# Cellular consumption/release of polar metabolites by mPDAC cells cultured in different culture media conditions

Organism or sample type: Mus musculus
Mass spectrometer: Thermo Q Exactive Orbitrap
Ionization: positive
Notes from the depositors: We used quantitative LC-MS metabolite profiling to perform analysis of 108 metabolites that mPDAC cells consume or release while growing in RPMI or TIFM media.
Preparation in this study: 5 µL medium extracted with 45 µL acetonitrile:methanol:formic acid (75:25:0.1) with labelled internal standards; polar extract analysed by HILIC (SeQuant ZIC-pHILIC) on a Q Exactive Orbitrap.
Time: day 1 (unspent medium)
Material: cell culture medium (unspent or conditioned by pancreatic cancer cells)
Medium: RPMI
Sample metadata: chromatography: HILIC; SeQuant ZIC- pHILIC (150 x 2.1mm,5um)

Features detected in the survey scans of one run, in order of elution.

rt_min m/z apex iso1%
1.86 643.635 6.3e5 -
1.86 245.196 5.3e5 -
1.86 386.327 5.3e5 -
1.86 833.242 5.2e5 66
1.86 759.222 5.2e5 -
1.86 480.336 5.1e5 -
1.86 784.722 5.1e5 -
1.86 388.343 4.6e5 -
1.86 91.297 4.4e5 -
1.86 88.965 4.3e5 -
1.86 91.969 3.8e5 -
1.86 138.064 3.5e5 -
1.86 536.167 3.4e5 -
1.86 197.557 3.1e5 -
1.86 458.824 3.0e5 -
1.86 121.251 2.5e5 -
1.88 758.221 6.1e5 -
1.88 865.305 5.9e5 -
1.88 88.519 5.8e5 -
1.88 806.569 5.8e5 -
1.88 91.407 5.7e5 -
1.88 942.636 5.7e5 -
1.88 790.548 5.5e5 -
1.88 789.619 5.4e5 -
1.88 341.306 4.5e5 -
1.88 91.519 4.4e5 -
1.88 184.731 4.3e5 -
1.88 674.463 4.2e5 -
1.88 91.743 4.0e5 -
1.88 130.864 3.8e5 -
1.88 165.625 3.7e5 -
1.88 98.833 3.7e5 -
1.88 232.648 3.7e5 -
1.88 125.920 3.7e5 -
1.88 656.583 3.4e5 -
1.88 158.611 3.4e5 -
1.88 250.887 3.3e5 -
1.88 97.533 2.9e5 -
1.88 86.625 2.8e5 -
1.88 205.904 2.7e5 -
1.90 662.503 5.5e5 -
1.90 294.448 5.1e5 -
1.90 758.569 5.1e5 -
1.90 906.259 5.0e5 91
1.90 92.079 4.9e5 -
1.90 92.482 4.8e5 -
1.90 819.677 4.7e5 -
1.90 86.626 4.5e5 -
1.90 560.416 4.4e5 -
1.90 453.289 4.3e5 -
1.90 88.810 4.2e5 -
1.90 173.115 4.2e5 -
1.90 88.517 4.2e5 -
1.90 646.662 3.9e5 -
1.90 835.604 3.9e5 -
1.90 144.157 3.9e5 -
1.90 341.071 3.9e5 -
1.90 133.073 3.2e5 -
1.90 98.847 3.2e5 -
1.90 190.050 3.2e5 -
1.90 109.809 3.0e5 -
1.90 89.217 3.0e5 -
1.90 73.611 2.7e5 -
1.90 82.625 2.7e5 -
1.92 662.513 5.9e5 -
1.92 837.619 5.8e5 84
1.92 439.421 5.5e5 -
1.92 745.646 5.4e5 -
1.92 209.154 5.4e5 -
1.92 894.701 5.3e5 -
1.92 350.417 5.2e5 -
1.92 786.701 4.7e5 -
1.92 88.741 4.5e5 -
1.92 468.390 4.3e5 -
1.92 515.414 3.9e5 -
1.92 301.950 3.9e5 -
1.92 469.815 3.8e5 -
1.92 149.337 3.6e5 -
1.92 88.631 3.5e5 -
1.92 753.774 3.3e5 -
1.92 107.608 3.2e5 -
1.92 146.713 3.1e5 -
1.92 176.484 3.0e5 -
1.92 87.298 2.8e5 -
1.92 75.486 2.8e5 -
1.92 86.420 2.8e5 -
1.92 102.889 2.7e5 -
1.92 98.002 2.6e5 -
1.94 360.180 6.1e5 -
1.94 784.584 5.5e5 -
1.94 818.580 5.4e5 -
1.94 408.369 5.0e5 -
1.94 701.559 4.9e5 -
1.94 250.890 4.6e5 -
1.94 356.288 4.4e5 -
1.94 159.506 4.4e5 -
1.94 586.859 4.2e5 -
1.94 384.584 4.1e5 -
1.94 192.272 3.9e5 -
1.94 188.445 3.7e5 -
1.94 136.105 3.4e5 -
1.94 119.329 3.2e5 -
1.94 86.032 3.2e5 -
1.94 133.820 3.0e5 -
1.94 690.585 2.9e5 -
1.94 87.603 2.7e5 -
1.96 424.005 6.4e5 -
1.96 855.751 5.7e5 -
1.96 159.624 5.3e5 -
1.96 792.754 5.3e5 -
1.96 724.512 5.2e5 -
1.96 526.433 5.0e5 -
1.96 336.327 4.9e5 -
1.96 115.618 4.5e5 -
1.96 162.562 4.5e5 -
1.96 256.781 4.1e5 -
1.96 221.040 3.9e5 -
1.96 303.290 3.9e5 -
1.96 486.421 3.7e5 -
1.96 216.327 3.6e5 -
1.96 168.776 3.6e5 -
1.96 79.622 3.5e5 -
1.96 128.709 3.5e5 -
1.96 104.427 3.0e5 -
1.96 79.115 2.9e5 -
1.96 106.000 2.8e5 -
1.96 152.945 2.8e5 -
1.96 93.018 2.5e5 -
1.98 363.294 5.0e5 -
1.98 729.589 4.9e5 -
1.98 159.508 4.8e5 -
1.98 455.415 3.5e5 -
1.98 94.785 3.4e5 -
1.98 85.235 3.1e5 -
1.98 109.253 3.1e5 -
1.98 85.261 3.0e5 -
1.98 123.886 2.9e5 -
1.98 271.364 2.8e5 -
2.00 302.356 6.3e5 -
2.00 487.406 5.3e5 -
2.00 149.024 5.1e5 -
2.00 746.598 4.7e5 -
2.00 799.536 4.2e5 -
2.00 693.536 4.0e5 -
2.00 79.510 3.9e5 -
2.00 175.095 3.8e5 -
2.00 482.208 3.6e5 -
2.00 211.764 3.6e5 -
2.00 227.562 3.0e5 -
2.00 117.451 2.4e5 -
2.02 405.322 4.8e5 -
2.02 327.253 4.7e5 -
2.02 319.285 4.6e5 -
2.02 289.274 3.9e5 -
2.04 387.311 4.3e5 -
2.04 373.311 4.2e5 -
2.04 76.508 3.7e5 -
2.04 523.470 3.5e5 -
2.04 715.663 3.4e5 -
2.04 330.337 3.3e5 -
2.04 464.322 2.5e5 -
2.05 650.542 5.4e5 -
2.05 501.371 5.2e5 -
2.05 711.574 4.8e5 -
2.05 672.560 4.4e5 -
2.05 337.315 4.0e5 -
2.05 469.809 3.5e5 -
2.05 116.005 3.0e5 -
2.05 74.232 2.5e5 -
2.05 260.850 2.3e5 -
2.05 271.442 2.2e5 -
2.07 686.635 6.4e5 -
2.07 570.356 5.9e5 -
2.07 458.235 5.4e5 -
2.07 734.622 3.1e5 -
2.07 370.388 2.6e5 -
2.09 546.358 5.5e5 -
2.09 435.248 4.5e5 -
2.09 441.338 2.3e5 -
2.09 108.151 2.2e5 -
2.09 97.533 1.8e5 -
2.11 669.548 4.0e5 -
2.11 420.202 3.7e5 -
2.11 423.999 3.4e5 -
2.11 551.501 2.7e5 -
2.13 288.254 4.1e5 -
2.13 772.507 3.2e5 -
2.13 630.512 2.6e5 -
2.13 165.626 1.9e5 -
2.13 176.483 1.8e5 -
2.15 460.270 5.6e5 -
2.15 432.740 2.3e5 -
2.15 482.325 2.2e5 -
2.15 232.110 2.1e5 -
2.15 77.302 2.0e5 -
2.17 568.340 5.9e5 36
2.17 424.097 4.8e5 -
2.17 789.551 3.5e5 -
2.17 438.197 3.2e5 -
2.17 536.214 3.2e5 -
